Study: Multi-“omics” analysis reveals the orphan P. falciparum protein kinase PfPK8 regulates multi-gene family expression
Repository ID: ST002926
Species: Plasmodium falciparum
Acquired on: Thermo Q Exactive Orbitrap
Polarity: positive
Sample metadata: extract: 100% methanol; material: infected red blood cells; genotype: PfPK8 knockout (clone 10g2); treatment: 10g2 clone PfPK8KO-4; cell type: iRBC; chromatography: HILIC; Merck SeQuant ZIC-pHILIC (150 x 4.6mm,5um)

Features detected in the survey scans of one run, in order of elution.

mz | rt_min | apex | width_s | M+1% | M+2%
216.088 | 15.07 | 3.6e5 | 8 | - | -
427.231 | 15.07 | 2.9e5 | 22 | - | -
599.401 | 15.07 | 2.7e5 | 5 | - | -
518.129 | 15.07 | 2.7e5 | 7 | - | -
766.113 | 15.07 | 2.4e5 | 7 | - | -
214.067 | 15.07 | 2.3e5 | 10 | - | -
124.039 | 15.07 | 2.2e5 | 9 | - | -
629.325 | 15.07 | 2.1e5 | 8 | - | -
549.124 | 15.07 | 2.0e5 | 6 | - | -
358.164 | 15.07 | 2.0e5 | 12 | - | -
453.055 | 15.07 | 1.8e5 | 12 | - | -
195.123 | 15.07 | 1.8e5 | 8 | - | -
358.030 | 15.07 | 1.5e5 | 10 | - | -
377.166 | 15.08 | 8.5e5 | 10 | 21 | -
444.174 | 15.08 | 5.1e5 | 10 | - | -
532.120 | 15.08 | 4.0e5 | 12 | - | -
788.614 | 15.08 | 2.6e5 | 18 | - | -
396.113 | 15.08 | 2.2e5 | 4 | - | -
245.150 | 15.08 | 2.0e5 | 6 | - | -
130.086 | 15.08 | 1.7e5 | 11 | - | -
395.106 | 15.08 | 1.7e5 | 6 | - | -
277.731 | 15.08 | 1.6e5 | 18 | - | -
307.212 | 15.08 | 1.6e5 | 10 | - | -
214.062 | 15.10 | 3.1e5 | 10 | - | -
485.333 | 15.10 | 2.1e5 | 14 | - | -
349.767 | 15.10 | 1.9e5 | 4 | - | -
261.155 | 15.10 | 1.9e5 | 10 | - | -
231.129 | 15.12 | 8.6e5 | 12 | - | -
340.216 | 15.12 | 4.9e5 | 38 | - | -
308.064 | 15.12 | 4.8e5 | 12 | - | -
133.050 | 15.12 | 4.0e5 | 11 | - | -
156.063 | 15.12 | 3.6e5 | 15 | - | -
213.048 | 15.12 | 3.4e5 | 12 | - | -
386.112 | 15.12 | 3.3e5 | 12 | - | -
566.138 | 15.12 | 3.1e5 | 8 | - | -
169.086 | 15.12 | 2.4e5 | 10 | - | -
173.056 | 15.12 | 2.2e5 | 8 | - | -
684.094 | 15.12 | 2.2e5 | 9 | - | -
452.360 | 15.12 | 1.5e5 | 10 | - | -
296.029 | 15.13 | 1.2e6 | 12 | - | -
421.156 | 15.13 | 4.9e5 | 10 | - | -
156.091 | 15.13 | 2.3e5 | 8 | - | -
362.186 | 15.13 | 2.1e5 | 10 | - | -
779.119 | 15.13 | 1.6e5 | 10 | - | -
767.109 | 15.13 | 1.6e5 | 5 | - | -
116.034 | 15.15 | 5.5e5 | 12 | - | -
112.050 | 15.15 | 5.2e5 | 12 | - | -
137.046 | 15.15 | 4.1e5 | 12 | - | -
277.159 | 15.15 | 3.0e5 | 13 | - | -
747.573 | 15.15 | 2.3e5 | 74 | - | -
761.587 | 15.15 | 2.1e5 | 18 | - | -
114.091 | 15.15 | 1.5e5 | 13 | - | -
442.185 | 15.16 | 6.6e5 | 13 | - | -
579.145 | 15.16 | 6.0e5 | 10 | - | -
323.120 | 15.16 | 4.5e5 | 11 | - | -
87.055 | 15.16 | 3.5e5 | 11 | - | -
411.057 | 15.16 | 3.4e5 | 8 | - | -
461.188 | 15.16 | 3.3e5 | 9 | - | -
661.162 | 15.16 | 2.6e5 | 6 | - | -
336.066 | 15.16 | 2.0e5 | 8 | - | -
407.140 | 15.16 | 1.9e5 | 8 | - | -
789.619 | 15.16 | 1.6e5 | 13 | - | -
361.183 | 15.18 | 1.1e6 | 12 | - | -
265.114 | 15.18 | 7.0e5 | 9 | - | -
172.170 | 15.18 | 2.7e5 | 6 | - | -
340.205 | 15.18 | 2.5e5 | 8 | - | -
134.058 | 15.18 | 2.1e5 | 6 | - | -
509.093 | 15.18 | 2.0e5 | 5 | - | -
837.160 | 15.18 | 2.0e5 | 8 | - | -
194.118 | 15.18 | 1.9e5 | 10 | - | -
246.181 | 15.18 | 1.9e5 | 10 | - | -
539.114 | 15.18 | 1.6e5 | 9 | - | -
697.101 | 15.18 | 1.5e5 | 10 | - | -
358.233 | 15.18 | 1.5e5 | 11 | - | -
249.064 | 15.18 | 1.4e5 | 8 | - | -
668.264 | 15.18 | 1.4e5 | 10 | - | -
378.071 | 15.20 | 9.9e5 | 12 | 15 | -
481.108 | 15.20 | 8.9e5 | 11 | 21 | -
363.151 | 15.20 | 7.9e5 | 9 | 20 | -
616.176 | 15.20 | 3.7e5 | 36 | 54 | -
360.061 | 15.20 | 3.6e5 | 11 | - | -
264.040 | 15.20 | 3.2e5 | 10 | - | -
719.204 | 15.20 | 2.9e5 | 9 | 28 | -
816.703 | 15.20 | 2.6e5 | 14 | - | -
315.095 | 15.20 | 2.4e5 | 11 | - | -
227.677 | 15.20 | 2.3e5 | 28 | - | -
334.259 | 15.20 | 2.3e5 | 5 | - | -
147.113 | 15.20 | 1.9e5 | 4 | - | -
187.126 | 15.20 | 1.5e5 | 11 | - | -
270.315 | 15.20 | 1.5e5 | 10 | - | -
339.251 | 15.21 | 2.5e5 | 40 | - | -
580.148 | 15.21 | 1.6e5 | 8 | - | -
787.667 | 15.21 | 1.6e5 | 9 | - | -
258.145 | 15.21 | 1.4e5 | 7 | - | -
287.096 | 15.21 | 1.3e5 | 8 | - | -
434.225 | 15.21 | 1.2e5 | 9 | - | -
100.076 | 15.23 | 9.3e5 | 352 | - | -
511.097 | 15.23 | 5.4e5 | 13 | 13 | -
171.017 | 15.23 | 2.4e5 | 11 | - | -
697.540 | 15.23 | 2.3e5 | 30 | - | -
177.091 | 15.23 | 1.9e5 | 41 | - | -
265.180 | 15.23 | 1.5e5 | 15 | - | -
790.624 | 15.23 | 1.3e5 | 5 | - | -
86.060 | 15.24 | 5.3e5 | 7 | - | -
253.079 | 15.24 | 3.3e5 | 15 | - | -
244.140 | 15.24 | 2.5e5 | 5 | - | -
592.213 | 15.24 | 2.4e5 | 9 | - | -
340.717 | 15.24 | 2.3e5 | 6 | - | -
474.256 | 15.24 | 1.4e5 | 7 | - | -
212.074 | 15.24 | 1.2e5 | 5 | - | -
163.075 | 15.24 | 1.2e5 | 10 | - | -
155.043 | 15.26 | 9.8e5 | 15 | 5 | -
359.156 | 15.26 | 6.8e5 | 12 | 20 | -
205.082 | 15.26 | 6.6e5 | 12 | - | -
104.062 | 15.26 | 4.4e5 | 8 | - | -
278.098 | 15.26 | 2.9e5 | 12 | - | -
371.036 | 15.26 | 2.8e5 | 13 | - | -
290.160 | 15.26 | 1.7e5 | 6 | - | -
204.134 | 15.26 | 1.6e5 | 11 | - | -
526.874 | 15.26 | 1.4e5 | 5 | - | -
340.224 | 15.28 | 2.8e5 | 6 | - | -
262.103 | 15.28 | 2.6e5 | 13 | - | -
523.154 | 15.28 | 2.1e5 | 13 | - | -
235.689 | 15.28 | 2.0e5 | 11 | - | -
246.145 | 15.28 | 1.8e5 | 8 | - | -
452.118 | 15.28 | 1.5e5 | 8 | - | -
226.155 | 15.28 | 1.5e5 | 4 | - | -
236.124 | 15.28 | 1.4e5 | 11 | - | -
744.552 | 15.28 | 1.4e5 | 13 | - | -
123.088 | 15.28 | 1.3e5 | 7 | - | -
316.161 | 15.29 | 2.8e5 | 19 | - | -
133.072 | 15.29 | 2.0e5 | 9 | - | -
231.066 | 15.29 | 1.9e5 | 3 | - | -
734.567 | 15.29 | 1.6e5 | 25 | - | -
104.058 | 15.29 | 1.6e5 | 5 | - | -
485.273 | 15.29 | 1.5e5 | 10 | - | -
414.291 | 15.29 | 1.4e5 | 4 | - | -
104.077 | 15.31 | 8.5e5 | 13 | - | -
507.181 | 15.31 | 6.2e5 | 12 | 23 | -
156.091 | 15.31 | 2.2e5 | 4 | - | -
791.561 | 15.31 | 1.5e5 | 22 | - | -
453.411 | 15.31 | 1.4e5 | 12 | - | -
244.192 | 15.31 | 1.4e5 | 7 | - | -
104.098 | 15.31 | 1.4e5 | 11 | - | -
156.059 | 15.31 | 1.2e5 | 7 | - | -
313.249 | 15.32 | 1.4e5 | 38 | - | -
289.159 | 15.34 | 3.1e5 | 19 | - | -
231.027 | 15.34 | 2.0e5 | 16 | - | -
106.075 | 15.34 | 1.9e5 | 10 | - | -
104.063 | 15.36 | 7.4e5 | 11 | - | -
104.081 | 15.36 | 3.7e5 | 10 | - | -
251.164 | 15.36 | 3.1e5 | 5 | - | -
330.073 | 15.36 | 2.3e5 | 12 | - | -
358.208 | 15.36 | 2.2e5 | 11 | - | -
130.967 | 15.36 | 2.0e5 | 5 | - | -
473.236 | 15.36 | 1.9e5 | 11 | - | -
196.105 | 15.36 | 1.5e5 | 5 | - | -
207.134 | 15.36 | 1.5e5 | 7 | - | -
348.071 | 15.36 | 1.3e5 | 12 | - | -
178.059 | 15.36 | 1.3e5 | 7 | - | -
405.198 | 15.36 | 1.3e5 | 12 | - | -
266.148 | 15.37 | 3.3e5 | 9 | - | -
146.165 | 15.37 | 3.0e5 | 18 | - | -
253.009 | 15.37 | 1.6e5 | 13 | - | -
126.052 | 15.37 | 1.4e5 | 4 | - | -
882.605 | 15.37 | 1.3e5 | 24 | - | -
284.172 | 15.37 | 1.3e5 | 21 | - | -
335.193 | 15.37 | 1.3e5 | 7 | - | -
123.040 | 15.37 | 1.3e5 | 16 | - | -
272.172 | 15.39 | 4.4e5 | 17 | 10 | -
474.185 | 15.39 | 1.4e5 | 8 | - | -
122.586 | 15.41 | 1.0e6 | 23 | - | -
415.230 | 15.41 | 5.5e5 | 9 | 26 | -
315.159 | 15.41 | 4.7e5 | 12 | - | -
136.590 | 15.41 | 2.5e5 | 16 | - | -
603.298 | 15.41 | 1.6e5 | 8 | 55 | -
258.181 | 15.41 | 1.6e5 | 88 | - | -
190.108 | 15.41 | 1.3e5 | 16 | - | -
234.077 | 15.41 | 1.2e5 | 6 | - | -
100.112 | 15.42 | 2.6e5 | 13 | - | -
270.070 | 15.42 | 2.4e5 | 7 | - | -
105.068 | 15.42 | 1.7e5 | 11 | - | -
158.154 | 15.42 | 1.5e5 | 17 | - | -
88.047 | 15.42 | 1.4e5 | 4 | - | -
409.154 | 15.42 | 1.2e5 | 9 | - | -
342.142 | 15.44 | 2.1e5 | 9 | - | -
333.177 | 15.44 | 1.9e5 | 10 | - | -
88.076 | 15.44 | 1.4e5 | 18 | - | -
142.948 | 15.44 | 1.4e5 | 4 | - | -
348.757 | 15.44 | 1.2e5 | 21 | - | -
235.093 | 15.46 | 5.2e5 | 18 | - | -
292.114 | 15.47 | 7.2e5 | 9 | 13 | -
176.961 | 15.47 | 1.9e5 | 9 | - | -
221.176 | 15.47 | 1.4e5 | 7 | - | -
296.116 | 15.47 | 1.3e5 | 11 | - | -
306.059 | 15.49 | 2.5e5 | 7 | - | -
256.928 | 15.49 | 2.0e5 | 11 | - | -
345.141 | 15.49 | 1.7e5 | 6 | - | -
329.244 | 15.49 | 1.5e5 | 23 | - | -
340.191 | 15.49 | 1.4e5 | 9 | - | -
174.016 | 15.50 | 4.7e5 | 7 | - | -
120.966 | 15.50 | 2.6e5 | 11 | - | -
336.894 | 15.50 | 2.6e5 | 15 | - | -
218.943 | 15.50 | 2.1e5 | 10 | - | -
122.091 | 15.50 | 1.9e5 | 9 | - | -
230.139 | 15.50 | 1.9e5 | 378 | - | -
184.060 | 15.50 | 1.5e5 | 8 | - | -
122.074 | 15.50 | 1.3e5 | 10 | - | -
221.077 | 15.52 | 8.6e5 | 13 | 10 | -
491.893 | 15.52 | 4.5e5 | 7 | - | -
438.842 | 15.52 | 3.1e5 | 11 | - | -
414.883 | 15.52 | 2.4e5 | 14 | - | -
394.104 | 15.52 | 1.3e5 | 11 | - | -
437.133 | 15.54 | 3.0e5 | 14 | 12 | -
476.201 | 15.54 | 2.7e5 | 23 | 25 | -
216.063 | 15.55 | 1.3e6 | 13 | 6 | -
146.980 | 15.55 | 3.1e5 | 283 | - | -
341.055 | 15.55 | 2.1e5 | 16 | - | -
100.112 | 15.55 | 2.1e5 | 8 | - | -
363.187 | 15.55 | 2.0e5 | 14 | - | -
433.887 | 15.58 | 1.8e5 | 11 | - | -
416.860 | 15.60 | 1.1e6 | 13 | 7 | 6
294.938 | 15.60 | 2.6e5 | 13 | - | -
514.838 | 15.60 | 2.4e5 | 12 | - | -
417.050 | 15.60 | 1.4e5 | 9 | - | -
122.072 | 15.62 | 1.6e5 | 15 | - | -
453.276 | 15.62 | 1.4e5 | 11 | - | -
336.099 | 15.63 | 2.5e5 | 13 | - | -
360.140 | 15.63 | 2.1e5 | 24 | - | -
521.903 | 15.63 | 1.9e5 | 7 | - | -
392.915 | 15.63 | 1.7e5 | 13 | - | -
422.035 | 15.63 | 1.7e5 | 12 | - | -
116.011 | 15.65 | 8.1e5 | 12 | - | -
152.055 | 15.65 | 5.5e5 | 4 | - | -
262.104 | 15.65 | 2.4e5 | 17 | - | -
204.027 | 15.65 | 2.1e5 | 13 | - | -
424.114 | 15.65 | 1.9e5 | 9 | - | -
88.039 | 15.66 | 2.4e5 | 11 | - | -
459.902 | 15.68 | 6.3e5 | 8 | 9 | -
106.043 | 15.68 | 2.0e5 | 7 | - | -
460.091 | 15.70 | 6.7e5 | 9 | 15 | -
475.204 | 15.70 | 5.8e5 | 15 | - | -
362.156 | 15.70 | 3.3e5 | 16 | 20 | -
122.096 | 15.70 | 2.9e5 | 209 | - | -
533.933 | 15.70 | 1.2e5 | 6 | - | -
412.304 | 15.71 | 1.4e5 | 34 | - | -
435.956 | 15.71 | 1.3e5 | 7 | - | -
502.945 | 15.74 | 3.4e5 | 13 | - | -
337.980 | 15.74 | 2.0e5 | 10 | - | -
142.039 | 15.74 | 1.4e5 | 7 | - | -
379.936 | 15.74 | 1.3e5 | 16 | - | -
240.003 | 15.76 | 2.7e5 | 14 | - | -
248.161 | 15.76 | 2.3e5 | 14 | - | -
545.986 | 15.76 | 1.9e5 | 13 | - | -
815.972 | 15.76 | 1.5e5 | 9 | - | -
453.412 | 15.76 | 1.2e5 | 5 | - | -
913.945 | 15.76 | 1.2e5 | 6 | - | -
309.129 | 15.78 | 4.5e5 | 14 | - | -
120.066 | 15.78 | 1.2e5 | 29 | - | -
565.084 | 15.80 | 4.6e5 | 9 | - | -
381.022 | 15.80 | 2.7e5 | 11 | - | -
542.221 | 15.81 | 5.4e5 | 15 | 27 | -
214.091 | 15.81 | 4.2e5 | 273 | - | -
176.103 | 15.81 | 4.1e5 | 11 | - | -
620.018 | 15.81 | 2.4e5 | 10 | - | -
100.112 | 15.81 | 2.3e5 | 12 | - | -
446.047 | 15.81 | 2.2e5 | 9 | - | -
663.060 | 15.81 | 2.0e5 | 8 | - | -
302.565 | 15.81 | 1.6e5 | 9 | - | -
232.154 | 15.81 | 1.5e5 | 62 | - | -
761.037 | 15.81 | 1.5e5 | 9 | - | -
351.250 | 15.81 | 1.4e5 | 9 | - | -
353.114 | 15.81 | 1.3e5 | 13 | - | -
143.030 | 15.83 | 3.7e5 | 12 | - | -
142.015 | 15.83 | 2.7e5 | 11 | - | -
410.123 | 15.83 | 1.8e5 | 11 | - | -
340.315 | 15.83 | 1.8e5 | 6 | - | -
717.997 | 15.83 | 1.7e5 | 9 | - | -
156.063 | 15.83 | 1.5e5 | 10 | - | -
340.717 | 15.83 | 1.5e5 | 8 | - | -
142.041 | 15.83 | 1.3e5 | 5 | - | -
859.013 | 15.83 | 1.3e5 | 9 | - | -
171.101 | 15.84 | 6.2e5 | 17 | - | -
305.028 | 15.84 | 4.4e5 | 14 | - | -
522.041 | 15.84 | 2.2e5 | 10 | - | -
478.999 | 15.84 | 2.1e5 | 11 | - | -
489.160 | 15.84 | 2.1e5 | 10 | - | -
334.125 | 15.84 | 1.6e5 | 11 | - | -
299.970 | 15.84 | 1.4e5 | 17 | - | -
422.979 | 15.84 | 1.3e5 | 9 | - | -
179.982 | 15.84 | 1.2e5 | 17 | - | -
706.102 | 15.84 | 1.2e5 | 8 | - | -
500.976 | 15.84 | 1.2e5 | 12 | - | -
164.008 | 15.88 | 6.0e5 | 17 | - | -
341.193 | 15.88 | 4.8e5 | 20 | 22 | -
362.131 | 15.88 | 2.8e5 | 10 | - | -
335.075 | 15.88 | 2.3e5 | 10 | - | -
100.112 | 15.88 | 2.1e5 | 27 | - | -
336.141 | 15.89 | 3.5e5 | 12 | 13 | -
398.215 | 15.89 | 1.7e5 | 10 | - | -
288.129 | 15.92 | 3.7e5 | 12 | - | -
849.101 | 15.92 | 2.1e5 | 10 | - | -
424.194 | 15.92 | 1.8e5 | 21 | - | -
261.985 | 15.92 | 1.5e5 | 13 | - | -
253.092 | 15.92 | 1.5e5 | 13 | - | -
163.075 | 15.92 | 1.3e5 | 13 | - | -
708.082 | 15.94 | 6.6e5 | 10 | 23 | -
432.067 | 15.94 | 3.0e5 | 10 | - | -
730.063 | 15.94 | 1.5e5 | 9 | - | -
360.150 | 15.94 | 1.2e5 | 15 | - | -
176.962 | 15.96 | 3.0e5 | 42 | - | -
120.966 | 15.96 | 1.7e5 | 10 | - | -
261.037 | 15.97 | 1.9e5 | 9 | - | -
402.057 | 15.97 | 1.4e5 | 10 | - | -
237.016 | 15.99 | 2.4e5 | 11 | - | -
219.005 | 15.99 | 2.1e5 | 11 | - | -
567.063 | 15.99 | 1.9e5 | 9 | - | -
687.021 | 15.99 | 1.4e5 | 8 | - | -
405.009 | 16.01 | 9.9e5 | 14 | 10 | -
665.040 | 16.01 | 6.5e5 | 11 | 20 | -
273.037 | 16.01 | 5.8e5 | 13 | - | -
205.082 | 16.01 | 5.5e5 | 12 | 11 | -
474.183 | 16.01 | 5.1e5 | 18 | - | -
502.986 | 16.01 | 4.2e5 | 15 | 16 | -
313.029 | 16.01 | 2.5e5 | 11 | - | -
291.047 | 16.01 | 2.1e5 | 15 | - | -
156.091 | 16.01 | 1.5e5 | 15 | - | -
605.017 | 16.01 | 1.3e5 | 13 | - | -
589.045 | 16.02 | 4.0e5 | 11 | 23 | -
791.562 | 16.02 | 1.2e5 | 34 | - | -
390.198 | 16.04 | 7.9e5 | 13 | 20 | -
617.180 | 16.04 | 1.2e5 | 25 | - | -
508.003 | 16.07 | 5.3e5 | 29 | 13 | -
319.161 | 16.07 | 4.5e5 | 12 | 16 | -
319.113 | 16.07 | 3.7e5 | 11 | - | -
366.096 | 16.07 | 2.1e5 | 11 | - | -
239.139 | 16.07 | 1.8e5 | 178 | - | -
1013.124 | 16.07 | 1.4e5 | 9 | 57 | -
349.766 | 16.07 | 1.3e5 | 8 | - | -
327.036 | 16.09 | 1.2e5 | 11 | - | -
588.087 | 16.10 | 2.9e5 | 13 | 21 | -
417.138 | 16.10 | 1.2e5 | 12 | - | -
324.059 | 16.12 | 9.0e5 | 12 | 12 | -
422.036 | 16.12 | 5.5e5 | 15 | 13 | -
469.050 | 16.12 | 4.7e5 | 13 | 13 | -
346.041 | 16.12 | 3.0e5 | 13 | - | -
200.068 | 16.12 | 1.4e5 | 10 | - | -
851.070 | 16.12 | 1.3e5 | 7 | - | -
241.031 | 16.14 | 6.7e5 | 11 | - | -
545.044 | 16.14 | 2.8e5 | 10 | - | -
182.058 | 16.14 | 2.3e5 | 12 | - | -
112.051 | 16.14 | 1.6e5 | 12 | - | -
277.731 | 16.14 | 1.2e5 | 7 | - | -
426.992 | 16.14 | 1.2e5 | 13 | - | -
186.016 | 16.15 | 1.3e6 | 12 | 4 | -
632.076 | 16.15 | 2.1e5 | 10 | - | -
460.167 | 16.15 | 1.6e5 | 14 | - | -
303.178 | 16.15 | 1.4e5 | 13 | - | -
643.021 | 16.15 | 1.2e5 | 7 | - | -
207.998 | 16.17 | 2.6e5 | 12 | - | -
239.106 | 16.17 | 1.7e5 | 12 | - | -
567.023 | 16.17 | 1.3e5 | 12 | - | -
404.189 | 16.19 | 3.0e5 | 11 | - | -
405.197 | 16.19 | 1.6e5 | 12 | - | -
340.204 | 16.21 | 2.4e5 | 23 | - | -
275.172 | 16.21 | 1.6e5 | 14 | - | -
439.143 | 16.21 | 1.2e5 | 11 | - | -
411.113 | 16.24 | 3.0e5 | 10 | - | -
546.241 | 16.24 | 1.7e5 | 12 | - | -
252.131 | 16.26 | 6.8e5 | 12 | 21 | -
185.116 | 16.26 | 3.0e5 | 31 | - | -
191.066 | 16.28 | 1.3e6 | 12 | 8 | -
340.225 | 16.28 | 3.1e5 | 27 | - | -
480.261 | 16.28 | 2.7e5 | 14 | 61 | -
213.048 | 16.28 | 2.0e5 | 10 | - | -
290.146 | 16.28 | 1.8e5 | 9 | - | -
487.110 | 16.28 | 1.3e5 | 11 | - | -
442.147 | 16.29 | 3.5e5 | 14 | 20 | -
376.182 | 16.32 | 3.0e5 | 12 | 23 | -
142.590 | 16.34 | 3.8e5 | 23 | - | -
284.122 | 16.34 | 2.6e5 | 11 | - | -
215.006 | 16.34 | 1.2e5 | 10 | - | -
304.162 | 16.36 | 6.9e5 | 12 | 15 | -
134.045 | 16.36 | 6.4e5 | 11 | - | -
199.033 | 16.36 | 3.1e5 | 12 | - | -
130.967 | 16.36 | 2.3e5 | 21 | - | -
235.129 | 16.36 | 1.8e5 | 10 | - | -
246.156 | 16.36 | 1.5e5 | 12 | - | -
159.040 | 16.36 | 1.2e5 | 5 | - | -
195.065 | 16.38 | 1.3e5 | 19 | - | -
305.098 | 16.39 | 5.5e5 | 10 | 17 | -
298.097 | 16.39 | 4.3e5 | 16 | - | -
289.162 | 16.39 | 2.4e5 | 11 | - | -
340.805 | 16.39 | 2.1e5 | 8 | - | -
120.966 | 16.39 | 2.1e5 | 14 | - | -
152.056 | 16.39 | 1.7e5 | 14 | - | -
351.251 | 16.39 | 1.5e5 | 8 | - | -
453.411 | 16.39 | 1.5e5 | 22 | - | -
188.128 | 16.39 | 1.4e5 | 9 | - | -
177.623 | 16.39 | 1.3e5 | 9 | - | -
